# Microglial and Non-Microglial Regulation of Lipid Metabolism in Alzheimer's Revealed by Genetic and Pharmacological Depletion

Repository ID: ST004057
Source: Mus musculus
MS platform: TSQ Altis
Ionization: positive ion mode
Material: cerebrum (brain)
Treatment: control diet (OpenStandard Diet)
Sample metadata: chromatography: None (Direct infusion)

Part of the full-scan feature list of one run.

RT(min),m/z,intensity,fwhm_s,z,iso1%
0.78,997.7,2.6e5,258,-,-
0.78,882.1,2.6e5,15,-,-
0.78,995.1,2.4e5,10,-,-
0.78,569.4,2.3e5,19,-,-
0.78,956.5,2.2e5,8,-,-
0.78,595.7,2.1e5,14,-,-
0.80,617.5,2.7e5,273,-,-
0.80,923.7,2.6e5,257,-,-
0.80,557.2,2.5e5,20,-,-
0.80,883.9,2.4e5,11,-,-
0.80,553.2,2.4e5,20,-,-
0.80,975.5,2.2e5,12,-,-
0.80,510.1,2.1e5,20,-,-
0.80,542.2,2.1e5,20,-,-
0.80,611.4,2.1e5,276,-,-
0.80,582.7,1.9e5,8,-,-
0.80,612.6,1.9e5,263,-,-
0.80,608.3,1.6e5,260,-,-
0.80,512.1,1.5e5,20,-,-
0.80,562.0,1.4e5,6,-,-
0.82,647.9,2.8e5,5,-,-
0.82,926.3,2.7e5,262,-,-
0.82,619.3,2.6e5,11,-,-
0.82,920.2,2.5e5,21,-,-
0.82,982.8,2.4e5,20,-,-
0.82,658.4,2.4e5,263,-,-
0.82,577.2,2.4e5,12,-,-
0.82,596.3,2.3e5,18,-,-
0.82,534.3,2.1e5,20,-,-
0.82,586.4,2.0e5,19,-,-
0.82,590.2,1.1e5,15,-,-
0.83,583.3,2.7e5,18,-,-
0.83,536.3,2.7e5,20,-,-
0.83,659.1,2.6e5,275,-,-
0.83,703.0,2.5e5,6,-,-
0.83,664.6,2.2e5,266,-,-
0.83,646.0,2.0e5,7,-,-
0.85,984.1,2.6e5,21,-,-
0.85,995.7,2.6e5,287,-,-
0.85,892.1,2.5e5,10,-,-
0.85,628.5,2.3e5,269,-,-
0.85,581.2,2.2e5,19,-,-
0.85,648.9,2.2e5,11,-,-
0.85,665.3,2.1e5,266,-,-
0.85,626.6,2.0e5,253,-,-
0.85,643.9,1.8e5,262,-,-
0.85,513.0,1.8e5,14,-,-
0.85,540.2,1.6e5,20,-,-
0.87,718.0,2.7e5,257,-,-
0.87,514.2,2.4e5,20,-,-
0.87,671.4,2.3e5,267,-,-
0.87,614.6,2.3e5,266,-,-
0.87,617.9,2.2e5,8,-,-
0.87,524.1,2.1e5,19,-,-
0.87,641.9,1.9e5,256,-,-
0.89,952.1,2.7e5,13,1,65
0.89,970.1,2.7e5,267,-,-
0.89,932.2,2.7e5,12,-,-
0.89,950.8,2.6e5,16,-,-
0.89,580.4,2.5e5,19,-,-
0.89,618.5,2.5e5,261,-,-
0.89,576.4,2.1e5,20,-,-
0.89,635.1,2.0e5,13,-,-
0.89,659.9,1.9e5,256,-,-
0.89,585.9,1.7e5,9,-,-
0.89,642.4,1.7e5,263,-,-
0.90,977.9,2.7e5,252,-,-
0.90,987.2,2.7e5,270,-,-
0.90,982.2,2.5e5,17,-,-
0.90,929.0,2.5e5,262,-,-
0.90,981.1,2.0e5,10,-,-
0.90,539.3,1.9e5,20,-,-
0.90,582.2,1.7e5,10,-,-
0.90,570.0,1.7e5,8,-,-
0.90,644.6,1.6e5,253,-,-
0.92,715.8,2.7e5,255,-,-
0.92,570.4,2.6e5,20,-,-
0.92,566.3,2.3e5,19,-,-
0.92,577.4,2.1e5,7,-,-
0.92,588.8,2.1e5,13,-,-
0.92,511.2,1.8e5,12,-,-
0.92,630.9,1.7e5,14,-,-
0.94,909.7,2.7e5,258,-,-
0.94,652.5,2.7e5,298,-,-
0.94,541.2,2.7e5,19,-,-
0.94,991.3,2.7e5,248,-,-
0.94,960.8,2.7e5,275,-,-
0.94,868.0,2.6e5,18,-,-
0.94,975.1,2.6e5,249,-,-
0.94,648.5,2.5e5,16,-,-
0.94,574.8,2.0e5,9,-,-
0.94,543.6,1.9e5,9,-,-
0.94,979.9,1.7e5,7,-,-
0.95,949.4,2.6e5,262,-,-
0.95,989.4,2.6e5,264,-,-
0.95,565.4,2.5e5,21,-,-
0.95,593.1,2.3e5,4,-,-
0.95,657.8,2.3e5,249,-,-
0.95,634.8,2.3e5,250,-,-
0.95,589.7,2.2e5,16,-,-
0.95,616.3,2.2e5,273,-,-
0.95,584.2,2.0e5,18,-,-
0.97,678.4,2.8e5,249,-,-
0.97,967.0,2.7e5,252,-,-
0.97,507.2,2.6e5,20,-,-
0.97,888.2,2.6e5,259,-,-
0.97,940.1,2.5e5,264,-,-
0.97,634.4,2.3e5,268,-,-
0.97,592.3,1.9e5,20,-,-
0.99,992.0,2.4e5,247,-,-
0.99,662.4,2.2e5,282,-,-
1.00,971.5,2.6e5,279,-,-
1.00,963.2,2.5e5,266,-,-
1.00,959.6,2.4e5,264,-,-
5.02,988.7,2.6e5,251,-,-
5.02,968.4,2.5e5,248,-,-
5.02,672.2,2.3e5,276,-,-
5.04,615.9,2.1e5,14,-,-
5.05,913.0,2.7e5,256,-,-
5.05,932.3,2.7e5,2,-,-
5.05,899.0,2.7e5,249,-,-
5.05,982.5,2.5e5,3,-,-
5.05,918.1,2.2e5,260,-,-
5.05,912.3,2.2e5,247,-,-
5.08,923.2,2.7e5,259,-,-
5.08,908.8,2.3e5,12,-,-
5.08,602.1,2.2e5,8,-,-
5.09,728.1,2.7e5,9,-,-
5.09,639.5,2.7e5,268,-,-
5.09,911.1,2.6e5,251,-,-
5.09,963.8,2.5e5,271,-,-
5.09,609.6,2.2e5,271,-,-
5.10,981.5,2.6e5,287,-,-
5.10,890.0,2.6e5,254,-,-
5.10,688.8,2.5e5,8,-,-
5.10,613.0,1.9e5,256,-,-
5.10,664.1,1.6e5,252,-,-
5.12,958.7,2.6e5,261,-,-
5.12,934.5,2.6e5,5,-,-
5.12,997.2,2.3e5,269,-,-
5.12,638.4,2.2e5,19,-,-
5.12,671.7,2.1e5,7,-,-
5.12,922.2,1.7e5,6,-,-
5.13,955.3,2.7e5,255,-,-
5.13,948.8,2.6e5,269,-,-
5.13,875.2,2.5e5,261,-,-
5.13,893.0,2.4e5,250,-,-
5.13,960.3,2.4e5,278,-,-
5.14,943.7,2.7e5,252,-,-
5.14,965.7,2.6e5,261,-,-
5.14,634.0,2.1e5,263,-,-
5.14,927.0,2.0e5,4,-,-
5.14,658.8,1.8e5,7,-,-
5.14,628.1,1.7e5,12,-,-
5.14,606.8,1.6e5,11,-,-
5.16,948.3,2.6e5,266,-,-
5.16,704.8,2.4e5,8,-,-
5.16,971.9,2.3e5,6,-,-
5.16,658.4,2.2e5,274,-,-
5.16,628.9,1.7e5,9,-,-
5.16,627.8,1.4e5,6,-,-
5.17,961.3,2.4e5,11,1,78
5.17,706.6,2.4e5,5,-,-
5.17,637.4,2.4e5,263,-,-
5.18,957.7,2.4e5,265,-,-
5.18,609.1,2.3e5,284,-,-
5.18,633.7,2.2e5,13,-,-
5.18,991.3,2.1e5,4,-,-
5.18,959.1,2.0e5,10,-,-
5.18,620.7,2.0e5,9,-,-
5.20,619.3,2.6e5,319,-,-
5.20,645.9,2.5e5,13,-,-
5.20,986.0,2.2e5,8,-,-
5.20,616.9,2.0e5,262,-,-
5.20,649.8,1.4e5,4,-,-
5.21,910.2,2.7e5,262,-,-
5.21,963.5,2.7e5,47,-,-
5.21,954.0,2.6e5,9,1,85
5.21,983.1,2.4e5,20,-,-
5.21,894.8,2.4e5,6,-,-
5.21,649.1,2.0e5,9,-,-
5.21,666.6,2.0e5,40,-,-
5.21,640.0,1.5e5,8,-,-
5.22,977.4,2.5e5,31,-,-
5.22,918.9,2.4e5,3,-,-
5.24,994.7,2.7e5,287,-,-
5.24,943.5,2.6e5,30,-,-
5.24,928.2,2.4e5,8,-,-
5.24,612.0,2.0e5,269,-,-
5.26,867.9,2.1e5,6,-,-
5.26,665.6,1.8e5,263,-,-
5.28,972.6,2.7e5,297,-,-
5.28,952.3,2.7e5,18,-,-
5.28,972.1,2.7e5,5,-,-
5.28,666.1,1.8e5,17,-,-
5.28,678.7,1.8e5,10,-,-
5.29,950.7,2.7e5,30,-,-
5.29,935.9,2.7e5,3,-,-
5.29,924.0,2.5e5,18,-,-
5.29,957.2,2.3e5,40,-,-
5.29,657.2,2.2e5,22,-,-
5.29,947.8,1.9e5,7,-,-
5.29,619.9,1.8e5,10,-,-
5.30,976.3,2.3e5,21,-,-
5.30,650.2,1.9e5,7,-,-
5.32,927.0,2.7e5,22,-,-
5.32,966.2,2.4e5,13,-,-
5.32,991.6,2.4e5,37,-,-
5.32,959.4,2.1e5,6,-,-
5.33,944.1,2.8e5,14,-,-
5.33,970.9,2.7e5,14,-,-
5.33,985.3,2.6e5,30,-,-
5.33,992.7,2.5e5,268,-,-
5.33,973.9,2.3e5,21,-,-
5.33,941.2,2.1e5,10,-,-
5.33,658.6,2.0e5,24,-,-
5.33,614.8,2.0e5,18,-,-
5.34,907.2,2.5e5,18,-,-
5.34,622.4,2.1e5,8,-,-
5.34,655.8,1.6e5,14,-,-
5.36,646.4,1.9e5,11,-,-
5.36,635.9,1.7e5,19,-,-
5.36,640.8,1.7e5,15,-,-
5.36,713.9,1.6e5,6,-,-
5.37,661.2,2.5e5,22,-,-
5.37,961.2,2.2e5,12,-,-
5.38,880.8,2.5e5,6,-,-
5.38,984.1,2.5e5,16,-,-
5.38,659.8,1.7e5,18,-,-
5.38,610.6,1.7e5,11,-,-
5.40,720.7,2.7e5,15,-,-
5.40,703.6,2.5e5,20,-,-
5.40,949.7,2.5e5,31,-,-
5.40,930.2,2.5e5,11,-,-
5.40,996.2,2.4e5,18,-,-
5.40,893.0,1.7e5,7,-,-
5.41,624.9,2.2e5,6,-,-
5.41,637.6,2.1e5,15,-,-
5.42,953.5,2.5e5,14,-,-
5.42,965.8,2.4e5,13,-,-
5.42,934.2,2.4e5,18,-,-
5.42,705.9,2.1e5,12,-,-
5.42,620.4,1.9e5,10,-,-
5.42,608.4,1.8e5,30,-,-
5.42,611.5,1.7e5,13,-,-
5.44,950.3,2.3e5,9,-,-
5.44,999.4,2.3e5,22,-,-
5.44,635.2,1.9e5,22,-,-
5.44,627.0,1.8e5,9,-,-
5.45,719.1,2.7e5,17,-,-
5.45,969.6,2.5e5,30,-,-
5.45,706.4,2.5e5,10,-,-
5.45,721.1,2.4e5,5,-,-
5.45,665.1,2.2e5,15,-,-
5.45,663.2,2.2e5,22,-,-
5.45,959.2,2.0e5,15,-,-
5.46,967.6,2.6e5,288,-,-
5.48,716.2,2.6e5,19,-,-
5.49,959.7,2.5e5,22,-,-
5.49,989.0,2.4e5,22,-,-
5.49,939.7,2.4e5,5,-,-
5.49,638.8,1.8e5,4,-,-
5.49,620.0,1.5e5,12,-,-
5.50,972.1,2.7e5,30,-,-
5.50,987.1,2.3e5,40,-,-
5.50,951.0,2.1e5,7,-,-
5.50,616.7,1.7e5,10,-,-
5.52,621.0,2.7e5,6,-,-
5.52,933.5,2.7e5,40,-,-
5.52,997.7,2.5e5,19,-,-
5.52,975.6,2.4e5,13,-,-
5.52,633.9,2.1e5,16,-,-
5.53,955.8,2.5e5,26,-,-
5.53,989.8,2.5e5,6,-,-
5.53,984.5,2.4e5,10,-,-
5.53,666.1,2.3e5,7,-,-
5.53,659.0,2.0e5,8,-,-
5.53,642.0,1.8e5,13,-,-
5.54,715.2,2.1e5,6,-,-
5.54,634.9,1.8e5,10,-,-
5.56,950.3,2.5e5,20,-,-
5.56,649.6,1.8e5,6,-,-
5.56,656.1,1.4e5,5,-,-
5.57,956.3,2.4e5,13,-,-
5.57,641.1,2.0e5,11,-,-
5.57,685.1,1.9e5,9,-,-
5.57,924.9,1.8e5,10,-,-
5.58,927.9,2.6e5,6,-,-
5.58,667.0,2.2e5,9,-,-
5.60,958.2,2.4e5,14,-,-
5.60,963.0,2.3e5,16,-,-
5.60,618.9,1.8e5,5,-,-
5.60,644.6,1.7e5,57,-,-
5.61,962.5,2.7e5,311,-,-
5.61,974.4,2.6e5,23,-,-
5.61,969.9,2.5e5,28,-,-
5.61,933.9,2.4e5,6,-,-
5.61,935.5,2.3e5,10,-,-
5.61,650.5,1.8e5,302,-,-
5.61,988.0,1.8e5,11,-,-
5.62,985.8,2.7e5,19,-,-
5.62,881.8,2.4e5,7,-,-
5.62,652.2,2.3e5,11,-,-
5.62,664.4,2.2e5,13,-,-
5.62,962.1,2.2e5,8,-,-
5.62,969.0,1.7e5,6,-,-
5.64,984.9,2.4e5,9,-,-
5.64,949.8,2.2e5,10,-,-
5.64,656.6,1.9e5,45,-,-
5.65,960.0,2.5e5,30,-,-
5.65,917.3,2.3e5,22,-,-
5.65,943.1,2.1e5,12,-,-
5.65,644.2,1.9e5,14,-,-
5.65,612.1,1.8e5,20,-,-
5.66,945.3,2.8e5,8,-,-
5.66,872.0,2.6e5,7,-,-
5.66,637.5,2.3e5,10,-,-
5.66,633.1,2.0e5,6,-,-
5.68,958.7,2.8e5,27,-,-
5.68,663.4,2.3e5,22,-,-
5.68,665.5,2.3e5,30,-,-
5.68,610.1,2.0e5,12,-,-
5.68,613.7,1.9e5,5,-,-
5.69,988.7,2.7e5,30,-,-
5.69,982.3,2.5e5,13,-,-
5.69,927.4,2.5e5,15,-,-
5.69,937.3,2.2e5,10,-,-
5.69,605.9,2.2e5,14,-,-
5.69,670.9,1.8e5,6,-,-
5.69,611.2,1.5e5,17,-,-
5.70,636.1,2.1e5,8,-,-
5.70,626.5,1.8e5,37,-,-
5.70,643.6,1.8e5,17,-,-
5.72,996.7,2.7e5,12,-,-
5.72,641.5,2.6e5,33,-,-
5.72,667.8,2.3e5,8,-,-
5.72,967.1,2.0e5,22,-,-
5.72,640.4,2.0e5,9,-,-
5.72,614.4,2.0e5,38,-,-
5.72,665.1,1.8e5,6,-,-
5.72,648.0,1.8e5,11,-,-
5.72,663.0,1.7e5,11,-,-
5.73,922.6,2.8e5,22,1,90
5.73,954.1,2.7e5,34,-,-
5.73,705.8,2.4e5,6,-,-
5.73,602.5,2.2e5,12,-,-
5.73,994.1,2.2e5,17,-,-
5.73,625.6,2.2e5,18,-,-
5.74,934.5,2.7e5,5,-,-
5.74,613.3,2.4e5,39,-,-
5.74,658.9,1.9e5,9,-,-
5.74,611.6,1.9e5,7,-,-
5.74,612.5,1.8e5,31,-,-
5.76,887.2,2.6e5,14,-,-
5.76,999.0,2.5e5,16,-,-
5.76,686.0,1.8e5,13,-,-
5.76,606.9,1.5e5,7,-,-
5.77,617.6,2.8e5,20,-,-
5.77,965.6,2.6e5,34,-,-
5.77,677.5,2.5e5,10,-,-
5.77,928.7,2.4e5,9,-,-
5.77,909.1,2.4e5,8,-,-
5.77,975.4,2.2e5,14,-,-
5.78,923.9,2.7e5,6,-,-
5.78,984.9,2.7e5,5,-,-
5.78,970.5,2.6e5,7,-,-
5.78,923.2,2.0e5,5,-,-
5.80,893.2,2.6e5,8,-,-
5.80,954.7,2.5e5,8,-,-
5.80,649.5,2.2e5,13,1,63
5.80,636.5,1.8e5,10,-,-
5.81,977.9,2.5e5,38,1,89
5.81,965.1,2.4e5,14,-,-
5.82,943.7,2.6e5,16,-,-
5.82,729.2,2.6e5,8,-,-
5.82,993.9,2.2e5,15,-,-
5.82,685.1,1.7e5,14,-,-
5.82,627.0,1.6e5,10,-,-
5.84,940.8,2.5e5,22,-,-
5.84,638.8,2.2e5,10,-,-
5.84,984.2,2.1e5,7,-,-
5.85,622.8,2.7e5,10,-,-
5.85,921.7,2.6e5,16,-,-
5.85,872.3,2.6e5,11,-,-
5.85,995.3,2.4e5,300,-,-
5.85,726.1,2.3e5,5,-,-
5.85,659.9,2.0e5,10,-,-
5.86,938.2,2.4e5,11,-,-
5.88,647.1,2.7e5,5,-,-
5.88,960.6,2.5e5,24,-,-
5.88,969.0,2.5e5,18,-,-
5.88,928.9,2.3e5,19,-,-
5.88,885.0,2.2e5,6,-,-
5.89,998.6,2.7e5,63,-,-
5.89,970.1,2.6e5,26,-,-
5.89,664.6,1.9e5,19,-,-
5.91,637.2,2.8e5,27,-,-
5.91,935.9,2.7e5,11,-,-
5.91,985.2,2.4e5,9,-,-
5.91,649.0,2.4e5,26,-,-
